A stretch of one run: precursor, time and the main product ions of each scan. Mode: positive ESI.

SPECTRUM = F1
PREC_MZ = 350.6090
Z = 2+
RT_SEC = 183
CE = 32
          M/Z intensity (%)
---------------------------
      70.0653            10
      72.0809             9
      84.0445            35
      88.0394             6
     102.0551            57
     112.0871            12
     130.0500            12
     148.0613             6
     155.0820             8
     185.1036            18
     187.1081             9
     222.0705             7
     246.5865             6
     254.5834             7
     263.5889            40
     277.5865            48
     278.0870             6
     286.5917            12
     290.1021            18
     290.6021             7
     299.1077           100
     299.6088            25
     310.0997             6
     342.1073            10
     350.6090            12
     383.1041             9
     425.1233            34
     554.1685             9

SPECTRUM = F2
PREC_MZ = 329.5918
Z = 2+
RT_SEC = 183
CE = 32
          M/Z intensity (%)
---------------------------
      71.0416            22
      84.0451            65
      84.0807            51
      86.0968            90
      87.0557            85
      98.9845            37
     102.0552            85
     110.0724            38
     129.1029            57
     130.0510            52
     141.0672            35
     159.0764            53
     174.2813            26
     199.6766            26
     265.1257            46
     293.1222            38
     303.1110            32
     311.1337           100

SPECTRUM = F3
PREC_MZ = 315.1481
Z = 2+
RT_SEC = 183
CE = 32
          M/Z intensity (%)
---------------------------
      70.0652            30
      72.0808            40
      84.0444            31
      88.0394            24
     102.0550            29
     112.0869            21
     115.0864             6
     127.0866            22
     130.0499            19
     140.0818             8
     141.1024            16
     142.0861            15
     152.0706            12
     157.1084            23
     169.0973            15
     170.0801             7
     187.1078           100
     188.1106             8
     215.1031             8
     239.1502             9
     241.0815             9
     286.1506            11
     297.6290             6
     387.1972             6
     397.1828            18
     398.1761             6
     415.1930            50
     416.1953             8

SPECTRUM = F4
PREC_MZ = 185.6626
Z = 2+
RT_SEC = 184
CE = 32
          M/Z intensity (%)
---------------------------
      58.0653             5
      70.0649             6
      84.0444            28
      84.0807             5
      85.0760            10
      86.0962             6
      97.0287            15
      97.0756             4
      98.0599             6
     102.0546             4
     106.9638             5
     112.0861             5
     112.1121            55
     126.0551           100
     129.1387            14
     138.0550            17
     140.0698             5
     140.1071             4
     143.0811             5
     144.0655            24
     144.9976             9
     152.0707             4
     158.1180            43
     168.0657             8
     170.9964             8
     171.9966             9
     203.9375             5
     313.2607             3

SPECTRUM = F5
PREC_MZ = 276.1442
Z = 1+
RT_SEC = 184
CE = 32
          M/Z intensity (%)
---------------------------
      70.0654             6
      72.0808            10
      84.0446            18
      85.0286             9
      86.0965            24
      88.0396             6
      97.0289             6
      99.0919            10
     127.0402             7
     127.0870            13
     130.0506             8
     132.1025            12
     144.1036             7
     157.1099             6
     159.0288             5
     164.1081             9
     182.1192             8
     200.1281            21
     210.1120            24
     212.1283            17
     228.1223            23
     230.1394            56
     241.0802            10
     246.1327            14
     248.1524             8
     258.1335            40
     259.0954             6
     276.1464           100

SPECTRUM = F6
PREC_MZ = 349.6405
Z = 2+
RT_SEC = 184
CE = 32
          M/Z intensity (%)
---------------------------
      74.0602            31
      84.0443            41
      88.0392            31
     102.0551            27
     110.0714           100
     114.0555            16
     120.0656            25
     136.0392            30
     140.0340            33
     158.0439            18
     159.0765            18
     176.0813            15
     203.0643            19
     221.1044            32
     239.1122            19
     240.0969            12
     249.0985            34
     257.1320            15
     276.5884            11
     280.0975            11
     288.6046            16
     297.1187            12
     298.1100            20
     299.1062            26
     332.1253            12
     341.1253            18
     367.1726            11
     368.1570            28

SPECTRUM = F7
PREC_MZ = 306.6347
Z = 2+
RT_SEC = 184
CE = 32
          M/Z intensity (%)
---------------------------
      55.0546            18
      70.0652            36
      72.0808            47
      84.0445           100
     102.0550            67
     112.0867            27
     130.0500            64
     140.0812            20
     141.1030            16
     148.0605            31
     152.0707            51
     157.1081            24
     159.5814            14
     168.5872            18
     170.0807            26
     187.1079            21
     219.1102            15
     239.1493            22
     241.0818            41
     248.1410            15
     259.0922            52
     294.1453            32
     297.6308            14
     306.6351            31
     318.1565            27
     336.1665            45
     397.1821            32
     415.1921            19

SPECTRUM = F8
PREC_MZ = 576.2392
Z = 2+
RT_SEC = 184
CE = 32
          M/Z intensity (%)
---------------------------
      83.0603             4
      93.0446             3
     110.0714           100
     111.0743             4
     138.0667             5
     164.1183            14
     209.1397            37
     210.1422             3
     230.1131             3
     231.0979             4
     237.1344            24
     244.0936             3
     253.0928             8
     334.1523             3
     381.1664             4
     452.6846            10
     453.1837             4
     461.1922             4
     516.7094            15
     517.2040             7
     553.2025             3
     567.2343             5
     567.7247             6
     576.2399            84
     652.2747             6
     668.2242             5
     915.3328             9

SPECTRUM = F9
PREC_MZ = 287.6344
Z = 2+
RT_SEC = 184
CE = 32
          M/Z intensity (%)
---------------------------
      70.0652             4
      84.0809             9
      85.0285             8
     110.0714            45
     110.0970            16
     112.0393            12
     119.0492             9
     123.0445             6
     127.0394             4
     136.0758           100
     137.0795             5
     139.1234             5
     152.5923            47
     153.0947             6
     161.1060             4
     165.0547            24
     166.5898            10
     167.0941             7
     167.1200            10
     182.0818            21
     195.1148            24
     257.1264            54
     257.6280            15
     265.6410            11
     279.1233             6
     304.1791            12
     332.1718            19
     349.1994             4

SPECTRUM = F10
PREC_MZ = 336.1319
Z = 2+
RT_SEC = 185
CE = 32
          M/Z intensity (%)
---------------------------
      70.0291            10
      70.0653            22
      72.0809            19
      84.0442            21
     102.0547            17
     112.0869            19
     115.0865            11
     130.0500             9
     185.1041            15
     187.1074            42
     188.1111            16
     215.1016            10
     218.5973            14
     239.1500            24
     239.6023            10
     248.6100            23
     262.6071            19
     281.1255             9
     295.1210            17
     304.1244            27
     313.1247            21
     318.1223            27
     327.1280            32
     336.1332           100
     417.1819            11
     533.2744            43
     648.3000            89
     649.3052            20

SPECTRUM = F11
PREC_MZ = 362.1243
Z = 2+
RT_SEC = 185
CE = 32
          M/Z intensity (%)
---------------------------
      70.0290            46
      70.0656            13
      84.0442            46
      88.0391            36
     110.0712            28
     112.0872            17
     258.5899            15
     267.5610            13
     270.5890            12
     272.5849            34
     273.0876            11
     284.0944            13
     284.5880            14
     293.5929            13
     298.0888            15
     305.0970            23
     305.5969            12
     307.0945            34
     310.0938            20
     314.1050            35
     316.1392            42
     319.0946            18
     319.5891            14
     328.1015            98
     328.6021            23
     337.1069           100
     337.6079            36
     353.0965            18

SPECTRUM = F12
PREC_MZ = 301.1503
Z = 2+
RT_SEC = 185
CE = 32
          M/Z intensity (%)
---------------------------
      70.0652            21
      72.0810            29
      84.0445            65
      85.0286            13
      88.0393            15
     102.0551           100
     112.0872            23
     115.0870            11
     127.0873            12
     142.0875             8
     151.0865             7
     152.0714            11
     154.0508             8
     187.1076            66
     239.1513            14
     241.1310            10
     258.1557             8
     267.0180             8
     283.0503            38
     285.0311            11
     286.1503            13
     303.0597            14
     303.1769            16
     371.2036            20
     387.1986            50
     388.2045             7
     472.2497            10
     500.2540            18

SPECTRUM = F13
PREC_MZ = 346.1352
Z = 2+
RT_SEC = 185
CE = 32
          M/Z intensity (%)
---------------------------
      70.0289            21
      70.0650            17
      84.0445            30
      88.0392            15
     110.0712            21
     112.0871            10
     236.1364            36
     272.5862            18
     273.0908            10
     278.1581            18
     305.0973            12
     307.0954            11
     313.1291            10
     314.1010            11
     314.6068             9
     318.1217            11
     327.1273            10
     328.1039            28
     336.1316            50
     336.6269            19
     337.1119            14
     346.1364           100
     351.1652            26
     393.1873            33
     540.2399            14
     652.2501            11
     669.2839            59
     670.2744            16

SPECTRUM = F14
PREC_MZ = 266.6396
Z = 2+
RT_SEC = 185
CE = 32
          M/Z intensity (%)
---------------------------
      55.0547            12
      70.0652            19
      72.0808           100
      84.0443            26
     102.0553            18
     110.0717             8
     112.0878            10
     115.0867             5
     130.0502            15
     148.0612            12
     152.0569            16
     157.1095             8
     220.0975             6
     221.1013             5
     239.1515            33
     241.0798             7
     241.1317             8
     256.1772            13
     259.0938            10
     286.1506             8
     304.1633             6
     385.2183             6
     387.1997             6
     397.1871             6
     415.1975            13
     416.1824             7
     433.2044            49
     434.2034             7

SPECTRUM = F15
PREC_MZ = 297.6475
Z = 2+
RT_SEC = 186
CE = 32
          M/Z intensity (%)
---------------------------
      70.0654             7
      73.0468            13
      84.0442             3
      91.0571             5
     110.0714             5
     120.0808             9
     225.0444             8
     265.0204            22
     266.0211             6
     266.9966            17
     267.9991             4
     281.0510            73
     282.0516            22
     283.0301            53
     284.0307            17
     300.0625           100

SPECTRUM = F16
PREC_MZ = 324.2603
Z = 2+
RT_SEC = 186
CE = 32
          M/Z intensity (%)
---------------------------
      70.0652            12
      72.0809            25
      84.0440             9
      88.0394            17
     102.0546            15
     112.0867            10
     127.0871            16
     130.0503             8
     142.0851            13
     148.0605             9
     152.0709             6
     157.1082             5
     169.0969             6
     170.0813             5
     187.1078           100
     188.1126             5
     215.1032             8
     239.1497             5
     241.0824             6
     241.1318             6
     259.0916             7
     304.1602             5
     306.6347             8
     397.1792             6
     415.1880             9
     416.1771             7
     433.2040            65
     434.2055             8

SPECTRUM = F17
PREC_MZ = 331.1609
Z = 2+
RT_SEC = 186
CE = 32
          M/Z intensity (%)
---------------------------
      56.0499            11
      70.0655            16
      72.0809            49
      84.0444            91
      84.0810            22
      86.0964            52
     102.0551            67
     110.0717            12
     112.0872            13
     129.1031            56
     130.0503            40
     143.1178            68
     148.0602            26
     183.1128           100
     184.1123            14
     211.1061            12
     226.1187            12
     239.1525            13
     240.1351            14
     241.0788            13
     248.6287            12
     304.1462            15
     367.2072            34
     397.1806            33
     433.2090            20
     468.2593            22
     491.2454            27
     496.2523            34

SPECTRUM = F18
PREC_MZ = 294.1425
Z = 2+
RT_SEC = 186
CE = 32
          M/Z intensity (%)
---------------------------
      84.0440             7
      85.0281             4
      86.0964            14
      99.0915             5
     102.0555             3
     127.0389             4
     127.0864             8
     132.1026             9
     140.1083             3
     158.1170             6
     161.0325             6
     162.0345             9
     164.1066             3
     182.1178             7
     186.1121             3
     198.1132             4
     200.1281            18
     210.1117            12
     212.1268            11
     228.1226            18
     230.1391            31
     230.6169             5
     246.1329            12
     248.1536             9
     258.1338            29
     276.0754             3
     276.1446           100
     311.1826             4

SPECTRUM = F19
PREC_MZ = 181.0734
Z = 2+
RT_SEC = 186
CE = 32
          M/Z intensity (%)
---------------------------
      84.0809             3
      84.9597            11
     105.9348             6
     119.0738             3
     128.5522             6
     135.0680           100
     135.5695            12
     149.9613             7
     181.0706             7

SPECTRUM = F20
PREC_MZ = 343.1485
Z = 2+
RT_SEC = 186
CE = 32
          M/Z intensity (%)
---------------------------
      70.0653           100
      72.0805            10
      84.0447            10
      88.0394            36
      98.0228             8
     102.0548             8
     112.0873            13
     116.0707            54
     156.5718             7
     157.0615             9
     165.5761            11
     184.0684             8
     185.1043             9
     205.0790            48
     214.0845            73
     214.5841            13
     223.0896            18
     255.6033            19
     269.6011            32
     278.6071            24
     285.6169             9
     325.1210            20
     325.6130             9
     334.1219            33
     334.6215            15
     367.1281            12
     409.1488             9
     527.2206            12

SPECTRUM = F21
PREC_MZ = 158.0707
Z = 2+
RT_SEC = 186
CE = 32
          M/Z intensity (%)
---------------------------
      70.0650             6
      80.9448            14
      82.9330             8
      96.9626            15
      98.9553             8
     102.0545             7
     112.0756             9
     112.1118            32
     112.9697             8
     115.9701            12
     116.9662            24
     118.9546            23
     119.0725            16
     129.9850            25
     130.9552            20
     130.9818            46
     133.9416             9
     134.0597             9
     135.0679           100
     135.5692             7
     140.0054             6
     141.0025             6
     144.0013            21
     144.9976            42
     156.0017             6
     159.9566             8
     159.9851             6
     161.9722             6

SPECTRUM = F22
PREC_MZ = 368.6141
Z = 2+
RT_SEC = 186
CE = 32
          M/Z intensity (%)
---------------------------
      70.0652            14
      83.0605             4
      84.0445             7
      93.0451             4
     101.0710             4
     110.0714           100
     111.0749             5
     130.0504             5
     141.1026             3
     147.0773             4
     208.1127             4
     222.1119             4
     235.1191             4
     288.1444             5
     306.1559             4
     362.1813             4
     398.7046             7
     482.7489             7
     483.2538             4
     531.2905             3

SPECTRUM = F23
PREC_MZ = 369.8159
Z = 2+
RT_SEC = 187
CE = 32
          M/Z intensity (%)
---------------------------
      70.0650            20
      70.5048             4
      84.0436            13
      84.0804            18
      85.0760            35
      86.0958             5
     102.0540             6
     109.1012             6
     110.0716            49
     112.1120            65
     116.0701            13
     121.1020             6
     129.1019            15
     129.1387            66
     135.1164             6
     147.1175            12
     154.0495             6
     158.1174            17
     159.0764             7
     161.1306             7
     196.0593             6
     213.2076            30
     242.1861           100
     268.3990             5
     312.5755             6
     314.1523             5

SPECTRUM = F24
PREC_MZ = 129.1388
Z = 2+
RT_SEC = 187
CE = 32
          M/Z intensity (%)
---------------------------
      56.0496             5
      58.0652             7
      68.9971            10
      82.0648             4
      83.0695            12
      84.0444           100
      84.0808            65
      96.9371             4
     101.0591             5
     112.1121            74
     113.0190             4
     114.9485             3
     115.0146            28
     127.0348             5
     129.1385            52
     132.9581             3
     133.0250             4

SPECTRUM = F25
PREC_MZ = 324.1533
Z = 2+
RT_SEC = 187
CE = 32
          M/Z intensity (%)
---------------------------
      62.9801             5
      70.0042             4
      70.0652            12
      72.0807            23
      84.0449            11
      88.0394            13
     102.0547            13
     110.1762             5
     112.0879            10
     127.0868            17
     130.0509            11
     142.0862            13
     148.0603            12
     157.1101             6
     169.0959             7
     187.1085           100
     188.1114             6
     215.1051            10
     239.1528             7
     241.1308             7
     259.0921             8
     302.7920             7
     306.6385             5
     415.1910             8
     416.1774             8
     433.2038            69
     434.2103             9
     545.0762             6

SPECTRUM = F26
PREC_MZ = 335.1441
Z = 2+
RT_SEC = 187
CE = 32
          M/Z intensity (%)
---------------------------
      70.0652            85
      72.0811             9
      84.0435             9
      84.0803             8
      86.0963            12
      88.0394            17
     102.0553            10
     110.0716           100
     111.0741             9
     112.0869            19
     115.0863            11
     116.0700            13
     155.0947             9
     175.1200            15
     187.1082            35
     239.1505            11
     260.6157             8
     278.1348            28
     287.1305             8
     299.1996            10
     317.2159            11
     416.1746            12
     527.2197             9
     532.2701            31
     554.2157             9
     566.2731             9
     647.2998            72
     648.2952            21

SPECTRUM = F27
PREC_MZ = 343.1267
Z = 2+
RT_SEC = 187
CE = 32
          M/Z intensity (%)
---------------------------
      70.0653           100
      88.0393            32
     112.0872            10
     113.0713             7
     114.0563             5
     116.0707            57
     123.0548             5
     140.0338             7
     157.0613             8
     196.0627             7
     205.0797            12
     214.0843            12
     223.0901             7
     255.1078             6
     255.5991             5
     264.1104             5
     269.6022             7
     282.6054             5
     334.1217            10
     343.1266            15
     352.1234             8
     386.2094             8
     466.1659             9
     467.1587             6
     501.2429             6
     526.2215             8
     527.2288            13
     581.2321             9

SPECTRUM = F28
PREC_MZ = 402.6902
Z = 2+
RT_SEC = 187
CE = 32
          M/Z intensity (%)
---------------------------
      72.0809            85
      84.0445           100
      84.0809            39
     101.0712            21
     102.0550            85
     129.1023            67
     130.0503            60
     130.0853            28
     147.1130            46
     181.0618            10
     227.0623            10
     239.1516            11
     240.1345            14
     257.1613            23
     258.1449            63
     259.0931            28
     275.1711            24
     284.0887            10
     320.6506            22
     329.1645            20
     337.1517            14
     355.1602            44
     383.1595            11
     394.1765            20
     402.6926            36
     431.2619            22
     546.2899            39
     547.2872             9

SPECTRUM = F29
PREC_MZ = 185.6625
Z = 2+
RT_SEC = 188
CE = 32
          M/Z intensity (%)
---------------------------
      58.0656             7
      72.0812             4
      84.0444            25
      84.0812             9
      85.0758            17
      86.0969             6
      97.0283            23
      98.5942             4
     102.0562             5
     106.9640             6
     112.1122           100
     113.1159             5
     126.0550            85
     129.1385            26
     130.1233             5
     130.9827             5
     138.0560            13
     144.0656            17
     144.9973            12
     158.1175            69
     158.9900             4
     159.1203             5
     168.0675             7
     170.9969             9
     171.9964            11
     203.9385            10
     213.2096             4
     313.2595             5

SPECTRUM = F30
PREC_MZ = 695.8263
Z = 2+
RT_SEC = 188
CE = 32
          M/Z intensity (%)
---------------------------
     129.1023            20
     130.0503             4
     131.0819            18
     147.0755             6
     186.1231             5
     214.1180             5
     234.1080             7
     240.1342             4
     242.1140            13
     600.7889             3
     618.3202             3
     658.8269             6
     664.8177             4
     665.3193             4
     673.8317           100
     674.3313            43
     695.8336             6
    1105.5308             3

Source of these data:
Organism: Homo sapiens
Mass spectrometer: Thermo Q Exactive HF-X Orbitrap
Study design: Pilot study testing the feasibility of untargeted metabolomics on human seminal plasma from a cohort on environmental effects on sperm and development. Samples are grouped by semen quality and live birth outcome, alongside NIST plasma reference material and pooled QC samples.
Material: seminal plasma
Birth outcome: Live birth
Clinical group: normal semen quality
Sample: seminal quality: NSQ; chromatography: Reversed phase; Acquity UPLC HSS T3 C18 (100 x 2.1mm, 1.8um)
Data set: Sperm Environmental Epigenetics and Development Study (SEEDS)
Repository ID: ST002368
